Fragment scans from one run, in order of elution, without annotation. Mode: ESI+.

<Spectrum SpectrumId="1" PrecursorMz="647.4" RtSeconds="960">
<mz_values>221.1 233.3 235.1 255.2 265.2 277.3 279.3 299.2 303.4 305.2 309.3 321.3 323.2 343.4 353.3 535.5 559.6 603.5</mz_values>
<intensity_values>94 244 137 160 105 1000 130 116 98 78 173 465 93 102 99 631 245 355</intensity_values>
</Spectrum>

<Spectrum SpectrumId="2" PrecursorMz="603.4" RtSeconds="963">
<mz_values>209.1 221.0 233.2 235.1 265.2 277.3 279.2 299.3 303.3 305.3 309.1 321.3 403.4 447.3 471.5 491.4 515.5 559.5</mz_values>
<intensity_values>109 126 232 92 113 935 124 236 145 84 164 476 168 131 118 1000 254 357</intensity_values>
</Spectrum>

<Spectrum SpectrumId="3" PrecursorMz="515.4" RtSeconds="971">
<mz_values>165.1 177.1 209.0 221.1 233.2 235.1 277.2 279.2 303.2 315.3 321.3 359.3 403.3 427.4 471.5</mz_values>
<intensity_values>36 57 104 32 74 33 228 48 49 77 250 37 1000 59 47</intensity_values>
</Spectrum>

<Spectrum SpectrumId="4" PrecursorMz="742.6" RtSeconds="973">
<mz_values>449.4 461.4 639.5 657.6 675.6 689.5</mz_values>
<intensity_values>124 40 108 726 1000 35</intensity_values>
</Spectrum>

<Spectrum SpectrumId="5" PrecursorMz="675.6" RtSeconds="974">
<mz_values>265.2 405.3 449.4 461.4 515.4 621.5 639.6 657.5</mz_values>
<intensity_values>45 31 115 64 47 130 250 1000</intensity_values>
</Spectrum>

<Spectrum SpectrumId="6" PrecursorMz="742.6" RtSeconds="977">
<mz_values>449.4 461.5 639.5 657.5 675.5 689.5 707.5</mz_values>
<intensity_values>119 38 100 704 1000 36 36</intensity_values>
</Spectrum>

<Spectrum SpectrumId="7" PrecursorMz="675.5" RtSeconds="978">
<mz_values>265.2 405.4 449.4 461.3 515.5 603.6 621.5 639.6 657.5</mz_values>
<intensity_values>57 45 125 79 61 32 119 260 1000</intensity_values>
</Spectrum>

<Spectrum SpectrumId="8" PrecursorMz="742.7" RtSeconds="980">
<mz_values>449.4 461.3 639.5 657.5 675.5 689.4</mz_values>
<intensity_values>121 37 99 681 1000 38</intensity_values>
</Spectrum>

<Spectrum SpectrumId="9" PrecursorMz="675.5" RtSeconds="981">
<mz_values>265.3 405.4 449.4 461.5 497.5 515.4 621.6 639.6 657.5</mz_values>
<intensity_values>62 38 125 71 38 62 108 310 1000</intensity_values>
</Spectrum>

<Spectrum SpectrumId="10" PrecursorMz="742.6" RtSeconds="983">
<mz_values>449.3 639.5 657.5 675.5 689.6 707.3</mz_values>
<intensity_values>116 103 704 1000 41 35</intensity_values>
</Spectrum>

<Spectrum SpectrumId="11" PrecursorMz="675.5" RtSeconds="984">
<mz_values>405.4 449.4 461.4 515.5 603.7 621.6 639.6 657.6</mz_values>
<intensity_values>45 119 69 82 37 105 333 1000</intensity_values>
</Spectrum>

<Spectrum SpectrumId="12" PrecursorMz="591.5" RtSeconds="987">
<mz_values>177.0 221.1 223.0 265.2 267.2 283.3 309.1 327.3 353.3 371.2 397.2 441.3 459.4 485.2 503.5 529.5 547.5 573.2</mz_values>
<intensity_values>1000 501 125 713 178 186 626 341 741 232 358 195 250 160 822 228 961 352</intensity_values>
</Spectrum>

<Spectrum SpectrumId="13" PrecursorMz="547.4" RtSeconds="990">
<mz_values>175.1 177.1 218.9 221.1 265.1 267.4 283.2 309.2 311.2 327.3 353.4 371.4 397.3 415.4 441.3 459.4 503.3 529.5</mz_values>
<intensity_values>244 681 126 415 434 116 111 653 51 159 372 118 148 319 196 1000 971 255</intensity_values>
</Spectrum>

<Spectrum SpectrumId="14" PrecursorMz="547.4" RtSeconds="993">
<mz_values>175.1 177.0 218.9 221.1 223.3 265.1 267.1 283.1 309.2 327.3 353.2 371.4 397.4 415.4 441.4 459.4 503.5 529.3</mz_values>
<intensity_values>84 755 75 534 91 357 73 229 368 292 482 147 279 243 186 619 1000 307</intensity_values>
</Spectrum>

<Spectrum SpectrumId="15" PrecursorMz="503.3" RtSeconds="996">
<mz_values>174.9 177.1 221.1 223.2 239.3 265.2 267.2 283.2 309.2 311.3 327.3 353.3 371.4 397.3 415.3 441.5 459.4 485.4</mz_values>
<intensity_values>106 1000 434 77 84 488 61 86 613 59 279 363 217 258 696 78 685 290</intensity_values>
</Spectrum>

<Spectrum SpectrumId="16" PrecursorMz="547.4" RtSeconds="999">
<mz_values>175.1 177.0 219.1 221.1 223.2 265.1 267.2 283.3 309.2 327.2 353.2 371.4 397.3 415.4 441.3 459.4 503.4 529.4</mz_values>
<intensity_values>80 658 115 532 163 431 69 66 731 202 411 125 187 238 226 464 1000 131</intensity_values>
</Spectrum>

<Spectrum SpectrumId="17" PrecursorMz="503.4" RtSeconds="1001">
<mz_values>161.0 175.0 177.0 221.2 223.1 239.2 265.1 283.2 309.1 311.2 327.3 353.2 371.3 397.3 415.4 441.2 459.4 485.3</mz_values>
<intensity_values>52 135 931 637 58 80 426 186 462 76 175 262 149 284 551 67 1000 169</intensity_values>
</Spectrum>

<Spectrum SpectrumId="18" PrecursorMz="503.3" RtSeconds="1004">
<mz_values>175.1 177.0 219.1 221.1 223.1 239.2 265.1 267.2 283.2 309.2 327.3 353.4 371.4 397.3 415.3 441.2 459.4 485.3</mz_values>
<intensity_values>226 1000 77 574 118 119 391 97 147 305 284 219 233 241 714 121 864 220</intensity_values>
</Spectrum>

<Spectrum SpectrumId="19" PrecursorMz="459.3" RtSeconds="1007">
<mz_values>132.9 175.0 177.1 179.1 219.0 221.0 223.2 239.2 265.1 267.2 283.2 309.1 327.3 353.3 371.4 397.4 415.3 441.3</mz_values>
<intensity_values>417 84 1000 32 46 528 47 78 289 33 130 390 182 274 804 58 693 211</intensity_values>
</Spectrum>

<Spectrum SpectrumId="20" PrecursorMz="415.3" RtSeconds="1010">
<mz_values>133.0 174.9 177.0 219.0 221.1 223.1 239.2 265.2 283.2 309.2 327.3 353.3 371.3 397.4</mz_values>
<intensity_values>1000 36 908 86 576 72 75 379 116 362 686 99 694 214</intensity_values>
</Spectrum>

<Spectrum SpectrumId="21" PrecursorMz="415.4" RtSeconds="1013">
<mz_values>133.0 175.0 177.0 219.0 221.1 223.1 239.2 265.1 283.2 309.3 327.2 353.2 371.3 397.2</mz_values>
<intensity_values>1000 110 959 54 659 83 99 342 135 458 753 88 716 227</intensity_values>
</Spectrum>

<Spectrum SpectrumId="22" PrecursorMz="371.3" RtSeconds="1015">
<mz_values>133.0 175.2 177.1 195.1 221.2 239.2 265.1 283.3 309.3 327.3 353.2</mz_values>
<intensity_values>964 46 1000 46 328 73 294 548 118 438 201</intensity_values>
</Spectrum>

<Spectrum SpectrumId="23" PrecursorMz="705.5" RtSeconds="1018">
<mz_values>221.2 235.1 247.2 265.0 289.3 291.2 299.2 309.2 317.4 335.3 353.2 387.3 441.3 485.3 573.5 579.5 617.5 661.6</mz_values>
<intensity_values>143 114 334 186 108 1000 231 332 230 394 316 158 117 173 144 310 319 418</intensity_values>
</Spectrum>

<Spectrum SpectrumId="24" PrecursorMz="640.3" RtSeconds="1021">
<mz_values>379.1 397.2 415.2 500.7 501.3 519.1 536.8 553.5 605.1 622.9</mz_values>
<intensity_values>32 92 261 90 484 57 53 56 114 1000</intensity_values>
</Spectrum>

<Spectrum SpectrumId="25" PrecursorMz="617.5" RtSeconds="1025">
<mz_values>177.0 191.1 221.2 235.2 247.3 265.2 273.3 279.1 291.2 299.3 305.2 309.2 317.3 335.3 403.3 491.4 529.4 573.4</mz_values>
<intensity_values>102 83 93 179 214 90 69 130 1000 194 79 69 163 542 96 415 274 315</intensity_values>
</Spectrum>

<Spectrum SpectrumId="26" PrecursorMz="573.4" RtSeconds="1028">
<mz_values>175.0 177.0 191.0 209.0 221.1 235.1 247.3 255.2 265.1 291.2 309.3 317.2 335.3 359.3 403.4 447.3 485.5 529.4</mz_values>
<intensity_values>45 60 40 38 57 119 114 97 45 1000 40 79 188 114 61 500 139 112</intensity_values>
</Spectrum>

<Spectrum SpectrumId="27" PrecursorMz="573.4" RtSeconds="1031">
<mz_values>177.1 209.0 221.2 235.1 247.3 255.2 265.1 273.2 279.2 291.2 317.3 323.2 335.2 359.3 403.4 447.4 485.5 529.4</mz_values>
<intensity_values>99 50 79 132 152 128 72 61 77 1000 60 57 286 98 86 579 135 175</intensity_values>
</Spectrum>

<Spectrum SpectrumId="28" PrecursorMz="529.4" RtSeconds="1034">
<mz_values>177.1 191.1 209.0 211.1 221.1 235.2 247.2 279.2 289.3 291.2 297.1 315.2 317.3 335.3 359.4 403.3 441.3 485.4</mz_values>
<intensity_values>117 63 130 64 74 62 222 78 55 536 53 136 132 573 100 1000 126 185</intensity_values>
</Spectrum>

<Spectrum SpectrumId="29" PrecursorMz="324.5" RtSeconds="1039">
<mz_values>98.8 144.0 158.0 161.2 179.2 180.0 186.1 200.2 214.3 240.3 242.3 245.2 254.2 263.3 268.3 306.4 307.3 308.4</mz_values>
<intensity_values>89 40 40 43 55 43 48 41 80 77 41 468 72 269 46 1000 980 87</intensity_values>
</Spectrum>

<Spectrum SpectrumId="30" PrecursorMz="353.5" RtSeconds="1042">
<mz_values>163.1 177.0 243.2 245.1 261.2 263.3 279.3 317.3 335.3</mz_values>
<intensity_values>45 31 352 37 1000 97 106 43 359</intensity_values>
</Spectrum>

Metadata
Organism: Celastrus orbiculatus
MS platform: Thermo LTQ
Study: 20200424 Celastrace orbiculatus CBNU
